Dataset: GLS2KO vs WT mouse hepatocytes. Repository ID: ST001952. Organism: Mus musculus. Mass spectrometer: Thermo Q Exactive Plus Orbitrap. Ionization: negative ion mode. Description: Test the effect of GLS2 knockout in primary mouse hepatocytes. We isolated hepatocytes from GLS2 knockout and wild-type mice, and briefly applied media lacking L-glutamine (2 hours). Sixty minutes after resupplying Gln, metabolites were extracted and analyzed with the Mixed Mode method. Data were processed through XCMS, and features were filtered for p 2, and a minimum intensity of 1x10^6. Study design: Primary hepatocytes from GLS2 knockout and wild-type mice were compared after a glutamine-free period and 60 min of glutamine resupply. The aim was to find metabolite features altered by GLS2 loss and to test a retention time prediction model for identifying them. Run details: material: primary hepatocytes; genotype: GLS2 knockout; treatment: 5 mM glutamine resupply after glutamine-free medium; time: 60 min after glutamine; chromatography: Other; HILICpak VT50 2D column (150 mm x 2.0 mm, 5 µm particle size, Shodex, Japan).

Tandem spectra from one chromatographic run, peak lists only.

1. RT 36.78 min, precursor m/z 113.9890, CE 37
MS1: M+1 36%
82.277	100.0
60.112	86.8

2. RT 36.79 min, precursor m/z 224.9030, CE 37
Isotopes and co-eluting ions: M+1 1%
126.905	100.0
224.904	3.6

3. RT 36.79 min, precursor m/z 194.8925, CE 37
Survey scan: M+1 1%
126.905	100.0

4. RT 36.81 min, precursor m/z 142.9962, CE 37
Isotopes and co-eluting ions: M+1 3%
75.009	100.0
54.070	5.3
57.927	5.1

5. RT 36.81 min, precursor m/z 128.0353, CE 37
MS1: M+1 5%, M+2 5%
128.035	100.0
54.887	14.1
65.288	11.5
108.820	10.8

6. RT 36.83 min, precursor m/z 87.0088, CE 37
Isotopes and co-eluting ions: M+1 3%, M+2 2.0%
87.009	100.0
83.939	91.3
68.838	74.4

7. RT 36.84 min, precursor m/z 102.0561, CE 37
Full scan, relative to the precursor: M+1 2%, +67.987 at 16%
57.780	100.0

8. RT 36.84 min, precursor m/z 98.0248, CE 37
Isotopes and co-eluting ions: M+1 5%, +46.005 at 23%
95.193	100.0
68.741	78.5
63.028	70.0

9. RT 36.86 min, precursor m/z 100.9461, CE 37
100.946	100.0
98.472	5.5
64.895	5.5
51.591	5.3
68.429	5.2

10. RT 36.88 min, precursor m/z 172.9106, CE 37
75.009	100.0
154.948	38.3

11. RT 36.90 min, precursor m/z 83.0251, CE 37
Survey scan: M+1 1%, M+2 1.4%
83.025	100.0
72.749	8.6
70.581	7.8
77.355	7.6
66.496	7.5
77.568	7.3

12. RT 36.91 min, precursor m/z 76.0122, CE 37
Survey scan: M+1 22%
76.012	100.0
71.640	56.3
50.125	13.9
65.418	13.4
65.549	12.0

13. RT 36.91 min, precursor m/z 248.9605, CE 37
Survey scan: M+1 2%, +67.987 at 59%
112.986	100.0
202.702	8.2

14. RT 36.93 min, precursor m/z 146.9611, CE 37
72.350	100.0
72.347	78.3
136.976	68.2
116.312	63.8
65.978	61.2
88.485	58.9
96.606	57.0
87.698	54.0

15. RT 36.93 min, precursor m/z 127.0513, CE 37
126.905	100.0

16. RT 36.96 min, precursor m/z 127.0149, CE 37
126.905	100.0

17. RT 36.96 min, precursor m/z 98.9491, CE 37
98.949	100.0
82.954	3.0
74.787	2.0
73.306	1.9
74.509	1.8
79.173	1.8

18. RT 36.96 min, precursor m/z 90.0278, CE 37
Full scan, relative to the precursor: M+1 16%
90.028	100.0
80.744	80.5
54.754	73.3
69.902	67.6
87.968	66.9

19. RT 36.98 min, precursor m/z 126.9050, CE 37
126.905	100.0

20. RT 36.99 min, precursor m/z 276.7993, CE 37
126.905	100.0
276.799	82.6
180.813	3.5
183.053	3.4

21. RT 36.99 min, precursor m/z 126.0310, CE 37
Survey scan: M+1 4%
126.031	100.0
64.584	53.3
56.361	50.0
70.087	45.5
67.788	45.4
59.283	45.1
107.042	45.0
56.786	45.0

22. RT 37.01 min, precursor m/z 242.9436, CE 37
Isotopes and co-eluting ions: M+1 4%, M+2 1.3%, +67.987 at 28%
174.956	100.0
146.961	46.3
118.967	16.5
71.917	8.5

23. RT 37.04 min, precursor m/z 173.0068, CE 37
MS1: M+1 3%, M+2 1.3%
75.009	100.0
154.948	30.2

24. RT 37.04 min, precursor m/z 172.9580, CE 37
75.009	100.0
154.948	36.7
172.958	2.3

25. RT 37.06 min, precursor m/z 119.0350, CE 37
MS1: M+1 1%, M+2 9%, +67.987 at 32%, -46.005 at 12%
119.036	100.0
72.993	84.5
72.916	77.0
62.926	50.7
98.083	49.2
53.934	42.7

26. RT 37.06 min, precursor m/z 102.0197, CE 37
70.523	100.0
70.519	30.0
97.382	25.8
61.052	14.1
89.006	13.1
60.876	12.5
73.751	11.2
74.597	11.1

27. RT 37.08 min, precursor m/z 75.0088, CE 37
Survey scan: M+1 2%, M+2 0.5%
75.009	100.0
72.993	7.0

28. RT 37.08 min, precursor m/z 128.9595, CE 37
81.584	100.0
72.808	99.2
127.330	87.0
81.363	83.8

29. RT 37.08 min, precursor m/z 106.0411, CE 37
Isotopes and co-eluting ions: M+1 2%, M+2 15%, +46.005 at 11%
106.041	100.0
74.630	16.5
89.640	15.1
69.823	13.5

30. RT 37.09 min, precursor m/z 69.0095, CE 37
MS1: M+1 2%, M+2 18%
69.009	100.0
66.608	9.1
58.099	8.9
56.111	8.1

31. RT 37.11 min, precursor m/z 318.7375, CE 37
318.738	100.0
126.905	32.8
73.071	6.0
178.133	4.0
180.052	4.0
251.071	3.9

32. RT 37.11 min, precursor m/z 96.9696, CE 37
78.959	100.0
96.970	9.6
72.885	5.2

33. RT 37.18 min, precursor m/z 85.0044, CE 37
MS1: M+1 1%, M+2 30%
85.004	100.0
72.127	10.3

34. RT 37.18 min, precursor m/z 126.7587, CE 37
126.905	100.0
127.051	0.5

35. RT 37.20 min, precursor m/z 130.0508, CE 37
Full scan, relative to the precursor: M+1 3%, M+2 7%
88.041	100.0
62.981	92.0
125.878	91.0

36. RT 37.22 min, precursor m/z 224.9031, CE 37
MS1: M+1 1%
126.905	100.0
224.903	3.3

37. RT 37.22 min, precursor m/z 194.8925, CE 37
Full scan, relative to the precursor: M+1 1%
126.905	100.0
194.892	2.0

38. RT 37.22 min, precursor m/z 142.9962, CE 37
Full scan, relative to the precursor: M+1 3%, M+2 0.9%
75.009	100.0
119.090	4.2
75.074	4.0

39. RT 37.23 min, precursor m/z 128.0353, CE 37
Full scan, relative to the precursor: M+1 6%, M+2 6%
128.036	100.0
72.546	14.7
101.067	11.5
69.482	11.0
55.836	10.2
65.512	10.2

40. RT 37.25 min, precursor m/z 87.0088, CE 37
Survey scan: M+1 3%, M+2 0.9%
77.581	100.0
52.527	94.6
50.460	93.6
74.338	91.9

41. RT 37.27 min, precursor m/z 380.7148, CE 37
126.905	100.0
380.714	11.1
337.919	2.6
327.655	2.0

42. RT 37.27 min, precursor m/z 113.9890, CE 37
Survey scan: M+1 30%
52.319	100.0
72.511	94.3
104.863	94.0
69.467	92.0
66.207	80.9

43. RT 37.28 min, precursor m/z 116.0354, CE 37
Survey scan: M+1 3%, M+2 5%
107.430	100.0
106.796	99.0
112.461	94.4
96.437	89.0
70.156	83.3
56.552	73.5

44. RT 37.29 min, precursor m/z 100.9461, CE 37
100.946	100.0
52.141	6.6
79.215	6.4
81.276	5.9
72.123	5.6
57.610	5.4
62.036	5.2
76.862	4.9
69.660	4.8

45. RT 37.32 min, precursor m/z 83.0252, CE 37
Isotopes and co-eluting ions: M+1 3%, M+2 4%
83.025	100.0
76.089	11.5
67.464	10.8

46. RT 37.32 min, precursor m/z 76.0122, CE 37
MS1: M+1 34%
76.012	100.0
61.651	8.7

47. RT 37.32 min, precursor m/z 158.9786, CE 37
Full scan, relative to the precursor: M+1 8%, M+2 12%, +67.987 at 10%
130.984	100.0
102.989	31.6
129.206	16.3
97.951	16.1
140.235	14.8

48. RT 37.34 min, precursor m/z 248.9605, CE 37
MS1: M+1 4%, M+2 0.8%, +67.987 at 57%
112.985	100.0
72.462	25.9
167.891	14.5
159.219	13.7
154.139	13.3
120.831	12.6
70.450	10.3

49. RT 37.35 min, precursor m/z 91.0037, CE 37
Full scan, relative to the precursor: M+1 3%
72.028	100.0
89.391	57.6

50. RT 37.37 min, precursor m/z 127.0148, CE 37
126.905	100.0

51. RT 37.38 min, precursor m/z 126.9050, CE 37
126.905	100.0
